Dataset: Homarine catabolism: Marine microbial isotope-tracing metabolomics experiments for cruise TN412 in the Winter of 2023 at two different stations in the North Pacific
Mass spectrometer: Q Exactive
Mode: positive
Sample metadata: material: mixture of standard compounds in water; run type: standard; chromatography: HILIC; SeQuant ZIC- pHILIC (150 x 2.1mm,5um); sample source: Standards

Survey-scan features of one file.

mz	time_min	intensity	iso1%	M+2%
75.056	16.00	2.7e5	-	-
104.071	16.06	3.6e5	-	-
61.040	16.18	4.0e5	-	-
61.040	16.28	3.7e5	-	-
92.037	16.31	3.0e5	-	-
83.061	16.37	2.8e5	-	-
62.061	16.46	3.0e5	-	-
82.538	16.51	3.8e5	-	-
84.012	16.60	3.4e5	-	-
75.056	16.60	2.7e5	-	-
61.040	16.62	4.3e5	-	-
189.160	16.69	2.1e7	9	-
130.087	16.69	5.3e5	-	-
82.538	16.69	3.7e5	-	-
104.071	16.69	3.5e5	-	-
84.081	16.69	2.4e5	-	-
114.092	16.76	4.4e5	-	-
83.061	16.83	2.4e5	-	-
75.056	16.89	2.8e5	-	-
114.092	17.08	4.2e5	-	-
140.004	17.22	2.9e5	-	-
82.538	17.25	3.6e5	-	-
83.061	17.28	2.6e5	6	-
181.031	17.34	9.0e5	-	-
82.538	17.44	3.5e5	-	-
62.061	17.47	2.5e5	-	-
118.087	17.48	3.7e5	-	-
75.056	17.62	2.7e5	-	-
140.004	17.64	2.6e5	-	-
61.040	17.75	4.6e5	-	-
75.056	17.83	2.8e5	-	-
114.092	17.95	4.4e5	-	-
104.071	17.98	3.2e5	-	-
82.538	18.03	3.9e5	-	-
104.071	18.07	3.2e5	-	-
83.061	18.13	2.9e5	-	-
140.004	18.24	2.6e5	-	-
104.071	18.27	3.2e5	-	-
92.037	18.27	2.8e5	-	-
61.040	18.48	4.6e5	-	-
155.982	18.54	4.9e5	-	-
98.072	18.54	2.4e5	-	-
75.056	18.57	3.0e5	-	-
140.004	18.61	3.0e5	-	-
75.056	18.68	2.9e5	-	-
197.009	18.72	3.5e5	-	-
75.056	18.80	2.8e5	-	-
84.012	18.81	3.4e5	-	-
140.004	18.81	2.7e5	-	-
257.933	19.08	1.2e6	-	-
75.056	19.23	3.2e5	-	-
140.004	19.23	2.5e5	-	-
102.022	19.40	2.5e5	-	-
102.022	19.50	2.4e5	-	-
75.056	19.56	2.7e5	-	-
118.087	19.70	2.9e5	-	-
104.071	19.79	2.7e5	-	-
118.087	19.93	3.2e5	-	-
104.071	19.99	2.8e5	-	-
83.061	20.01	2.7e5	-	-
102.022	20.09	2.4e5	-	-
140.004	20.13	2.5e5	-	-
155.982	20.15	4.6e5	-	-
102.022	20.22	2.4e5	-	-
75.056	20.36	3.4e5	-	-
104.071	20.43	2.7e5	6	-
118.087	20.47	3.2e5	-	-
114.092	20.49	5.2e5	-	-
95.050	20.50	2.5e5	-	-
118.087	20.53	3.3e5	-	-
74.061	20.53	2.5e5	-	-
98.072	20.55	3.6e5	-	-
140.004	20.59	2.6e5	-	-
98.072	20.72	2.8e5	-	-
102.022	20.80	2.4e5	-	-
82.538	20.86	4.3e5	-	-
95.050	20.86	2.8e5	-	-
104.071	20.92	2.7e5	-	-
104.071	21.18	2.6e5	-	-
95.050	21.27	2.7e5	-	-
102.022	21.27	2.5e5	-	-
104.071	21.31	2.9e5	-	-
98.072	21.32	2.5e5	-	-
60.045	21.34	2.4e5	-	-
61.040	21.35	5.2e5	-	-
102.022	21.40	2.5e5	-	-
95.050	21.44	2.7e5	-	-
83.061	21.49	2.5e5	-	-
75.056	21.55	3.6e5	-	-
114.092	21.60	4.7e5	-	-
98.072	21.61	2.8e5	-	-
60.045	21.69	2.8e5	-	-
98.072	21.78	3.3e5	-	-
95.050	21.84	2.9e5	-	-
74.061	21.89	2.5e5	-	-
85.077	21.92	2.8e5	-	-
95.050	21.97	2.9e5	-	-
61.040	22.01	6.1e5	-	-
140.004	22.28	2.4e5	-	-
102.022	22.29	2.7e5	-	-
82.538	22.32	3.6e5	-	-
95.050	22.34	3.2e5	-	-
95.050	22.43	2.9e5	-	-
95.050	22.57	3.1e5	-	-
98.072	22.63	4.2e5	-	-
85.077	22.65	2.5e5	-	-
95.050	22.77	3.5e5	-	-
98.072	22.77	2.9e5	-	-
118.087	22.82	3.8e5	7	-
158.015	22.85	3.1e5	-	-
140.004	22.91	2.8e5	-	-
102.022	22.94	3.4e5	-	-
118.087	22.96	3.2e5	-	-
82.538	23.10	5.8e5	-	-
118.035	23.11	3.7e5	-	-
95.050	23.14	6.0e5	-	-
102.022	23.14	4.3e5	-	-
140.004	23.14	3.4e5	-	-
61.040	23.22	4.7e5	-	-
140.004	23.24	3.5e5	-	-
113.116	23.24	3.2e5	-	-
98.072	23.24	2.9e5	-	-
95.086	23.25	3.5e5	-	-
97.992	23.31	3.0e6	-	-
74.061	23.31	3.4e5	-	-
95.086	23.31	3.0e5	-	-
123.041	23.33	1.2e7	-	-
61.040	23.37	4.7e5	-	-
95.050	23.39	7.4e5	-	-
85.077	23.39	2.8e5	-	-
140.004	23.53	2.9e5	-	-
140.004	23.59	3.0e5	-	-
132.966	23.62	3.3e5	-	-
84.012	23.66	4.3e5	-	-
74.061	23.66	3.6e5	-	-
102.022	23.70	5.5e5	-	-
74.061	23.74	3.9e5	-	-
118.035	23.80	5.3e5	-	-
118.035	23.85	5.7e5	-	-
140.004	23.85	3.0e5	-	-
74.061	23.86	5.5e5	-	-
84.012	24.03	4.9e5	-	-
140.004	24.03	2.9e5	-	-
94.046	24.20	6.4e5	-	-
140.004	24.22	2.4e5	-	-
84.012	24.26	4.4e5	-	-
120.973	24.45	2.9e5	-	-
128.954	24.49	4.7e5	-	-
103.087	24.52	3.6e5	-	-
85.077	24.58	8.5e5	-	-
75.056	24.58	6.0e5	-	-
119.082	24.58	3.7e5	-	-
118.035	24.60	5.7e5	-	-
118.035	24.78	5.6e5	-	-
75.056	24.83	5.6e5	-	-
103.087	24.83	3.9e5	-	-
98.072	24.83	3.1e5	-	-
104.071	24.87	2.4e5	-	-
94.046	24.89	5.4e5	-	-
